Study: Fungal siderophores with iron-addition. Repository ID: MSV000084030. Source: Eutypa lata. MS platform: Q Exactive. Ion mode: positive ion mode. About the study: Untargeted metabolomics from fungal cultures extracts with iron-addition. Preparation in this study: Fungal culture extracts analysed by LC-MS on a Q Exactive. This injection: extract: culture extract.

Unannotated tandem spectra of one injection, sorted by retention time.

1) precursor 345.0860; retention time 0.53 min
mz: 187.028, 233.033, 215.023, 205.039, 84.960, 232.929, 173.012, 169.017, 251.044, 191.023, 173.129, 127.007, 250.940, 145.017, 115.007, 214.919, 345.083, 204.933
intensity: 100, 87, 51, 35, 25, 21, 19, 16, 9, 9, 6, 6, 5, 4, 4, 4, 3, 3

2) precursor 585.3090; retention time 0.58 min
mz: 311.158, 297.142, 181.095, 153.052, 199.105, 432.778, 541.293, 134.863, 94.935
intensity: 100, 84, 19, 5, 4, 4, 3, 3, 3

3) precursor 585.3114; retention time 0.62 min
mz: 311.158, 297.142, 181.094, 167.079, 142.087, 153.053, 199.107, 279.132, 442.324, 124.037, 523.132, 363.351
intensity: 100, 91, 13, 8, 5, 4, 3, 3, 2, 2, 2, 2

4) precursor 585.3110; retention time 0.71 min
mz: 311.158, 297.142, 181.095, 167.079, 153.053, 142.086, 124.038, 279.130, 199.105, 128.072, 300.176, 144.958, 212.094, 398.846, 273.003, 251.136, 113.948
intensity: 100, 97, 19, 9, 5, 3, 3, 3, 3, 2, 2, 2, 2, 2, 2, 2, 2

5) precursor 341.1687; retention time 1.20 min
mz: 236.089, 140.068, 281.123, 280.116, 266.100, 341.168, 264.120, 222.074, 309.141, 135.041, 281.090, 282.130, 180.063, 169.071, 272.967, 108.043, 280.085, 199.105
intensity: 100, 51, 31, 26, 17, 11, 6, 3, 3, 3, 3, 2, 2, 2, 2, 1, 1, 1

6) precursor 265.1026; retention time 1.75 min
mz: 197.115, 90.977, 139.073
intensity: 100, 18, 12

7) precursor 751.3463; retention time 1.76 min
mz: 751.346, 509.218, 397.167, 380.141, 621.284, 604.260, 257.108, 491.210, 379.153, 576.260, 354.126, 352.144, 118.034, 240.091, 146.869, 149.826
intensity: 100, 14, 12, 12, 11, 10, 10, 9, 7, 6, 4, 4, 3, 3, 3, 3

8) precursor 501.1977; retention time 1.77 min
mz: 197.115, 139.073, 182.994, 223.026, 327.073, 269.031, 124.952, 241.036, 309.063, 113.060, 179.105, 281.068, 242.114, 142.963, 263.057, 205.108, 85.065, 241.130
intensity: 100, 26, 21, 21, 16, 11, 8, 8, 5, 4, 4, 4, 3, 2, 2, 2, 1, 1

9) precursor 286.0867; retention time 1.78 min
mz: 158.974, 201.992, 90.948, 165.993, 143.987, 142.979, 176.985, 147.982, 189.992, 102.948, 160.018, 163.977, 145.966, 286.087, 132.958, 228.045, 86.060, 161.997
intensity: 100, 75, 71, 65, 50, 40, 38, 35, 33, 31, 27, 22, 21, 21, 17, 16, 16, 16

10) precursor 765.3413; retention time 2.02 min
mz: 765.338, 523.208, 281.093, 363.134, 345.123, 293.092, 311.103, 411.154, 299.102, 635.259, 393.143, 308.091, 381.142, 357.121, 253.085, 169.028, 269.079, 375.134
intensity: 100, 62, 31, 28, 24, 23, 16, 15, 14, 13, 11, 10, 10, 8, 8, 7, 7, 7

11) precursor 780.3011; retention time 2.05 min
mz: 780.297, 524.211, 299.104, 293.092, 281.093, 345.124, 308.091, 363.135, 348.102, 113.060, 269.059, 282.053, 239.047, 238.049, 149.063, 668.244, 630.185, 172.942
intensity: 100, 13, 11, 10, 8, 7, 7, 7, 6, 6, 6, 6, 5, 5, 5, 5, 4, 4

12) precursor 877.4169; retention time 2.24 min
mz: 877.418, 113.060, 248.090, 269.127, 207.063, 726.376, 98.034, 86.061, 85.871, 703.977, 209.023, 85.065, 135.053, 110.861, 134.949, 85.077, 97.991, 77.980
intensity: 100, 18, 17, 7, 7, 7, 6, 6, 6, 6, 6, 6, 5, 5, 5, 5, 5, 5

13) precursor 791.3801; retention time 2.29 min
mz: 730.328, 686.326, 731.333, 459.182, 587.266, 334.136, 378.150, 461.200, 314.329
intensity: 100, 11, 11, 7, 6, 4, 4, 4, 4

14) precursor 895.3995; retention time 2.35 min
mz: 895.403, 341.102, 229.050, 293.090, 211.039, 267.101, 453.155, 323.092, 363.134, 183.044, 523.209, 185.059, 299.104, 353.102, 281.091, 311.094, 223.075, 213.055
intensity: 100, 37, 34, 22, 20, 19, 19, 16, 16, 13, 12, 12, 12, 12, 12, 11, 10, 10

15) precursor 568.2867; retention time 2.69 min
mz: 296.192, 295.188, 568.285, 525.244, 113.060, 352.137, 325.061, 86.060, 399.875
intensity: 100, 90, 33, 29, 12, 6, 4, 4, 3

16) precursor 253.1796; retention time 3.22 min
mz: 253.178, 217.159, 235.169, 85.065, 159.117, 107.086, 161.096, 157.101, 149.096, 133.101, 175.148, 127.112, 81.070, 121.101, 95.085, 119.086, 199.148, 109.101
intensity: 100, 49, 42, 33, 25, 25, 25, 23, 22, 21, 20, 18, 18, 18, 17, 15, 15, 15

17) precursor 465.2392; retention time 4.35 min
mz: 405.225, 465.246, 109.101, 107.086, 95.086, 119.085, 159.117, 81.070, 161.133, 105.070, 201.164, 229.159, 285.223, 145.101, 133.101, 147.117, 267.211, 171.117
intensity: 100, 33, 18, 5, 4, 4, 4, 4, 3, 3, 3, 3, 3, 3, 3, 3, 3, 3

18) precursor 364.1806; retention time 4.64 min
mz: 323.153, 341.164, 84.960, 305.143, 313.169, 295.158, 119.086, 147.117, 364.181, 107.086, 95.086, 105.070, 102.970, 287.132, 203.180, 133.101, 109.101, 113.060
intensity: 100, 67, 34, 32, 11, 9, 5, 4, 3, 3, 3, 3, 3, 2, 2, 2, 2, 2

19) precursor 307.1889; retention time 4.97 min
mz: 307.188, 147.044, 105.070, 119.086, 81.070, 93.070, 249.111, 112.042, 149.133, 90.976, 165.052, 76.012
intensity: 100, 3, 3, 2, 2, 2, 2, 2, 2, 2, 2, 1

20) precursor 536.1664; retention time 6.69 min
mz: 299.062, 167.056, 344.976, 149.045, 91.058, 281.051, 415.037, 239.095, 359.028, 283.032, 225.043, 223.064, 503.110, 221.085, 322.078, 345.015, 266.999, 519.137
intensity: 100, 30, 18, 13, 13, 12, 12, 9, 9, 6, 5, 4, 4, 3, 1, 1, 1, 1

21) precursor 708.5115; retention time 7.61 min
mz: 495.266, 607.392, 551.329, 439.204, 663.454, 383.141, 327.078, 497.271, 251.048, 200.952
intensity: 100, 51, 51, 48, 41, 23, 11, 2, 1, 1

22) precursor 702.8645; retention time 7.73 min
mz: 226.952, 158.964, 90.977, 362.927, 430.915, 294.938, 528.570, 345.228, 86.095, 95.026
intensity: 100, 52, 34, 22, 6, 6, 2, 2, 2, 2
